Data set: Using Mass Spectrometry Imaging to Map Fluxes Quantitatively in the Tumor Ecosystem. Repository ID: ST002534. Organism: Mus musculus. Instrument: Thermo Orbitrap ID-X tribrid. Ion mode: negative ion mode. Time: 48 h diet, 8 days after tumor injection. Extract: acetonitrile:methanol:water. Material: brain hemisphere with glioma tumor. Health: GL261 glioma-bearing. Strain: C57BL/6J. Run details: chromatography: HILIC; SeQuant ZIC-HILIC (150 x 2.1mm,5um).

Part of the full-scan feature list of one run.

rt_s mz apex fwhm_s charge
349 233.924 2.9e3 11 -
349 474.843 2.7e3 11 -
349 382.996 2.4e3 10 -
349 311.902 2.2e3 8 -
349 370.869 1.9e3 8 -
349 189.040 1.7e3 21 -
349 199.025 1.6e3 15 -
349 298.914 1.4e3 8 -
349 290.894 1.4e3 10 -
349 236.929 1.4e3 8 -
349 188.939 1.4e3 8 -
349 201.040 1.3e3 13 -
349 153.017 1.3e3 8 -
349 195.939 1.3e3 8 -
351 235.954 3.2e4 11 -
351 383.115 2.2e4 8 1
351 154.945 1.4e4 8 -
351 116.927 7.2e3 10 -
351 239.077 6.6e3 10 -
351 302.073 6.5e3 11 -
351 306.077 6.4e3 13 -
351 179.056 5.6e3 11 -
351 131.033 5.5e3 11 -
351 313.931 5.4e3 10 -
351 117.929 4.7e3 13 -
351 95.979 4.4e3 22 -
351 195.048 4.0e3 8 -
351 96.985 3.9e3 23 -
351 132.030 3.6e3 11 -
351 92.025 3.5e3 79 -
351 149.046 3.2e3 8 -
351 165.040 3.2e3 15 -
351 143.035 2.0e3 10 -
351 241.012 2.0e3 8 -
351 335.902 1.9e3 11 -
351 119.035 1.9e3 17 -
351 421.029 1.8e3 13 -
351 114.934 1.8e3 11 -
351 168.043 1.6e3 10 -
351 237.950 1.6e3 10 -
351 390.982 1.6e3 11 -
351 145.014 1.5e3 13 -
351 221.067 1.5e3 11 -
351 209.027 1.4e3 11 -
352 110.985 3.2e4 6 -
352 78.958 1.2e4 8 -
352 99.926 1.0e4 11 -
352 77.970 8.3e3 33 -
352 272.884 8.0e3 11 -
352 375.950 7.5e3 9 -
352 79.956 7.0e3 10 -
352 231.099 6.6e3 10 -
352 242.052 6.1e3 8 -
352 195.906 6.0e3 13 -
352 92.022 5.7e3 16 -
352 87.045 2.8e3 17 -
352 71.014 2.8e3 11 -
352 234.924 2.4e3 10 -
352 192.911 2.2e3 11 -
352 217.035 1.8e3 15 -
352 142.051 1.8e3 21 -
352 350.861 1.4e3 8 -
354 297.973 2.4e4 8 -
354 271.004 2.3e4 18 -
354 74.025 6.0e3 17 -
354 364.092 5.5e3 8 -
354 266.940 4.9e3 8 -
354 188.963 4.2e3 8 -
354 334.071 3.7e3 10 -
354 335.095 3.2e3 20 -
354 113.024 2.6e3 21 -
354 93.010 1.6e3 13 -
354 286.978 1.6e3 9 -
356 106.981 4.8e3 8 -
356 94.983 3.0e3 6 -
356 273.000 1.8e3 18 -
358 74.025 1.1e4 9 -
358 80.965 1.1e4 9 -
358 164.000 7.3e3 11 -
358 611.048 2.4e3 7 -
358 521.036 1.8e3 7 -
360 347.052 1.3e4 7 -
360 249.016 9.4e3 7 -
360 196.895 4.9e3 9 -
360 210.911 3.1e3 11 -
360 222.978 2.2e3 5 -
362 458.050 1.3e4 9 -
362 124.012 8.1e3 14 -
362 236.000 7.9e3 12 -
362 124.041 7.0e3 23 -
362 80.957 6.6e3 14 -
362 874.100 5.5e3 9 -
362 123.973 4.8e3 11 -
362 145.050 3.6e3 23 -
362 207.990 2.9e3 20 -
362 254.034 1.5e3 14 -
363 124.004 3.2e4 7 -
363 624.069 2.7e4 10 1
363 693.122 2.3e4 12 1
363 125.004 2.1e4 9 1
363 80.965 1.9e4 9 -
363 346.043 1.8e4 14 -
363 846.119 1.5e4 10 1
363 749.084 1.3e4 10 -
363 124.011 1.0e4 14 -
363 818.138 8.8e3 9 1
363 346.039 7.9e3 10 -
363 81.962 6.8e3 12 -
363 86.514 6.7e3 14 -
363 124.000 6.0e3 9 -
363 93.973 5.5e3 12 -
363 124.016 5.5e3 11 -
363 445.982 5.0e3 11 -
363 110.983 4.6e3 11 -
363 124.017 4.5e3 10 -
363 78.967 4.4e3 7 -
363 751.080 3.6e3 9 -
363 874.086 3.4e3 12 -
363 424.035 2.7e3 12 -
363 123.595 2.6e3 10 -
363 124.422 2.1e3 12 -
365 126.002 3.0e4 20 -
365 106.981 2.8e4 12 -
365 721.095 2.3e4 12 1
365 173.495 1.7e4 12 -
365 134.047 1.3e4 16 -
365 846.107 9.6e3 10 1
365 167.997 9.1e3 12 -
365 124.002 8.9e3 10 -
365 83.025 8.6e3 21 -
365 124.014 6.2e3 14 -
365 149.987 5.1e3 10 -
365 403.556 2.9e3 10 -
365 78.974 1.5e3 10 -
367 130.051 2.1e4 7 -
367 631.142 1.1e4 7 -
367 81.952 6.2e3 12 -
367 124.014 5.2e3 14 -
367 368.038 4.0e3 12 -
367 211.001 2.3e3 10 -
367 110.025 1.8e3 18 -
369 152.995 1.7e4 7 -
369 128.035 1.5e4 35 -
369 728.176 8.5e3 9 -
369 96.970 7.5e3 10 -
369 124.040 5.9e3 9 -
369 116.072 4.5e3 29 -
369 239.115 3.8e3 9 -
369 99.045 3.3e3 7 -
370 302.101 2.9e4 12 -
370 242.080 2.6e4 9 -
370 226.049 1.2e4 9 -
370 181.027 1.2e4 9 -
370 316.117 1.0e4 9 -
370 653.140 9.2e3 14 -
370 664.118 8.8e3 12 1
370 277.059 7.5e3 7 -
370 174.956 7.0e3 10 -
370 241.072 5.9e3 9 -
370 331.555 5.7e3 9 -
370 477.125 5.1e3 7 -
370 195.051 3.1e3 12 -
370 127.015 2.3e3 21 -
372 386.146 1.4e4 7 -
372 255.077 1.1e4 9 -
372 608.196 7.6e3 7 -
372 78.967 5.5e3 15 -
372 284.268 2.5e3 26 -
372 115.076 2.2e3 26 -
372 73.029 1.8e3 19 -
372 96.009 1.5e3 7 -
374 218.067 2.8e4 10 -
374 283.114 2.0e4 7 -
374 563.178 1.4e4 9 1
374 145.014 9.3e3 10 -
374 152.044 9.3e3 9 -
374 694.249 8.8e3 5 -
374 693.232 8.7e3 7 -
374 254.078 6.8e3 9 -
374 153.532 6.7e3 9 -
374 209.030 6.6e3 9 -
374 125.899 6.0e3 9 -
374 125.900 5.8e3 9 -
374 156.946 5.8e3 10 -
374 99.020 5.4e3 24 -
374 125.018 4.4e3 10 -
374 121.029 3.8e3 53 -
374 366.990 3.8e3 10 -
374 239.140 3.1e3 17 -
374 145.050 2.9e3 9 -
374 101.061 2.9e3 45 -
374 93.009 2.8e3 12 -
374 97.028 2.7e3 9 -
374 202.079 2.0e3 10 -
375 408.185 3.1e4 9 -
375 403.149 2.7e4 9 -
375 699.284 1.9e4 7 -
375 663.103 1.8e4 10 -
375 288.066 1.8e4 9 -
375 670.322 1.6e4 5 -
375 76.519 1.4e4 10 -
375 328.058 1.4e4 16 -
375 123.902 1.3e4 12 -
375 299.097 1.3e4 7 -
375 293.176 1.3e4 7 -
375 85.029 1.2e4 9 -
375 152.532 1.2e4 12 2
375 153.036 1.2e4 9 -
375 830.355 1.1e4 7 -
375 744.230 1.1e4 7 -
375 103.003 7.8e3 7 -
375 540.055 7.5e3 10 -
375 271.061 5.9e3 7 -
375 281.249 4.5e3 15 -
375 219.051 3.2e3 14 -
375 173.009 2.9e3 17 -
375 88.044 2.7e3 9 -
375 159.030 2.5e3 30 -
375 227.202 2.4e3 14 -
375 84.009 2.0e3 22 -
375 116.934 1.8e3 17 -
377 793.171 2.1e4 9 -
377 293.099 9.7e3 7 -
377 87.009 5.9e3 7 -
377 130.087 5.2e3 32 -
377 100.040 2.5e3 19 -
379 146.041 2.7e4 12 -
379 105.936 5.8e3 9 -
379 146.055 4.7e3 9 -
379 170.046 4.0e3 10 -
379 71.014 3.4e3 14 -
379 91.040 3.1e3 53 -
379 93.034 2.0e3 14 -
379 73.567 1.8e3 7 -
381 168.028 2.8e4 9 -
381 85.029 2.5e4 9 -
381 809.157 1.9e4 7 -
381 144.067 8.9e3 12 -
381 121.041 5.4e3 17 -
381 475.112 4.0e3 10 -
381 133.014 3.4e3 17 -
381 183.971 2.9e3 9 -
382 147.043 1.8e4 7 -
382 95.980 1.7e4 16 -
382 231.062 1.5e4 7 -
382 101.024 1.3e4 17 -
382 75.009 5.5e3 16 -
382 189.040 4.1e3 12 -
384 102.055 2.9e4 10 -
384 147.030 2.4e4 12 -
384 261.073 1.3e4 7 -
384 156.946 1.0e4 9 -
384 87.009 5.1e3 17 -
384 267.072 4.1e3 9 -
384 146.033 3.7e3 9 -
384 331.055 3.3e3 9 -
384 204.051 3.1e3 7 -
384 253.131 2.1e3 7 -
388 175.037 9.2e3 7 -
388 112.040 8.9e3 14 -
388 131.046 7.7e3 5 -
388 84.045 2.5e3 19 -
388 80.975 1.9e3 9 -
388 86.025 1.6e3 11 -
389 156.030 1.7e4 5 -
389 167.044 1.7e4 9 -
389 127.050 1.4e4 7 -
389 174.956 1.1e4 31 -
389 146.058 1.1e4 9 -
389 128.055 5.9e3 9 -
389 213.017 4.3e3 11 -
391 371.068 2.7e4 9 -
391 95.980 1.7e4 10 -
391 174.032 1.3e4 10 -
391 174.023 6.8e3 10 -
391 77.969 6.4e3 23 -
391 121.041 4.1e3 19 -
391 116.072 3.7e3 19 -
391 174.074 2.4e3 14 -
393 131.046 2.7e4 9 -
393 173.495 1.9e4 14 -
393 101.024 1.3e4 9 -
393 166.054 1.2e4 24 -
393 89.044 9.7e3 9 -
393 75.962 9.0e3 16 -
393 92.022 7.6e3 31 -
393 131.035 6.6e3 12 -
393 74.991 6.3e3 14 -
393 93.019 5.2e3 14 -
393 228.064 4.6e3 18 -
393 96.009 3.3e3 10 -
393 122.985 3.0e3 10 -
393 357.107 2.9e3 9 -
393 93.009 2.6e3 40 -
393 135.045 1.7e3 10 -
395 532.151 2.7e4 7 1
395 182.058 2.7e4 14 -
395 532.157 2.6e4 12 1
395 168.043 1.0e4 12 -
395 71.014 8.8e3 9 -
395 142.051 5.4e3 10 -
395 173.355 5.2e3 12 -
395 113.035 3.8e3 19 -
395 171.139 3.3e3 19 -
395 95.962 3.2e3 18 -
395 129.056 2.5e3 35 -
395 133.027 2.3e3 19 -
395 70.030 2.2e3 14 -
396 102.055 3.1e4 7 -
396 96.969 1.7e4 7 -
396 173.984 4.7e3 16 -
396 174.730 3.2e3 12 -
396 568.103 2.1e3 12 -
396 234.923 2.1e3 23 -
398 273.038 2.1e4 12 -
398 131.046 1.1e4 10 -
398 161.045 1.1e4 18 -
398 131.035 9.4e3 7 -
398 174.095 6.6e3 19 -
398 174.027 5.2e3 12 -
398 174.069 4.2e3 10 -
398 343.091 3.8e3 7 -
398 387.046 2.9e3 12 -
398 320.988 2.1e3 7 -
400 244.059 2.6e4 21 -
400 95.980 1.8e4 31 -
400 196.022 1.7e4 16 -
400 171.006 1.5e4 7 -
400 73.029 1.2e4 5 -
400 126.905 1.2e4 17 -
400 177.040 1.2e4 7 -
400 118.022 9.7e3 5 -
400 329.060 8.7e3 9 -
400 329.061 8.5e3 12 -
400 134.047 6.6e3 31 -
400 224.023 6.4e3 11 -
400 92.022 5.8e3 14 -
400 349.089 5.3e3 7 -
400 174.025 3.4e3 18 -
400 155.001 2.4e3 25 -
400 84.009 2.1e3 9 -
401 766.111 2.1e4 11 1
401 154.012 9.3e3 12 -
401 273.966 6.2e3 11 -
401 254.698 5.8e3 9 -
401 166.029 4.3e3 7 -
401 287.050 4.3e3 7 -
401 93.019 3.1e3 7 -
403 382.550 1.9e4 11 2
403 194.906 1.3e4 7 -
403 99.009 9.9e3 7 -
403 382.101 4.2e3 9 -
403 498.076 3.8e3 7 -
403 369.068 1.9e3 9 -
403 107.934 1.8e3 20 -
403 199.170 1.6e3 18 -
403 115.076 1.4e3 24 -
405 147.029 2.2e4 7 1
405 74.024 1.6e4 13 -
405 163.023 3.4e3 15 -
405 232.925 3.0e3 22 -
405 125.900 2.6e3 18 -
405 456.067 2.4e3 5 -
405 230.022 2.2e3 13 -
405 217.083 2.0e3 7 -
407 323.023 2.1e4 7 -
407 117.017 1.8e4 9 -
407 214.044 1.5e4 9 1
407 323.020 1.0e4 5 -
407 172.958 1.0e4 25 -
407 300.049 7.1e3 26 -
407 75.009 5.6e3 13 -
407 647.067 4.0e3 9 -
407 305.995 2.8e3 9 -
407 478.985 2.6e3 7 -
407 229.083 2.3e3 7 -
407 100.934 2.2e3 9 -
407 144.028 2.0e3 13 -
407 422.953 1.8e3 7 -
407 231.060 1.7e3 11 -
407 245.062 1.5e3 15 -
409 101.024 1.7e4 16 -
409 538.087 1.2e4 9 -
409 174.956 1.0e4 7 -
409 401.007 7.4e3 9 -
409 429.105 6.5e3 7 -
409 207.051 6.3e3 22 -
409 83.025 6.2e3 14 -
409 235.953 5.9e3 9 -
409 175.024 5.6e3 16 -
409 553.050 5.0e3 9 -
409 140.012 4.5e3 11 -
409 278.000 4.2e3 7 -
409 152.996 4.1e3 11 -
409 99.020 3.5e3 24 -
409 80.975 3.4e3 24 -
409 191.019 3.1e3 13 -
409 237.124 3.0e3 31 -
409 341.073 2.7e3 7 -
409 451.087 2.7e3 7 -
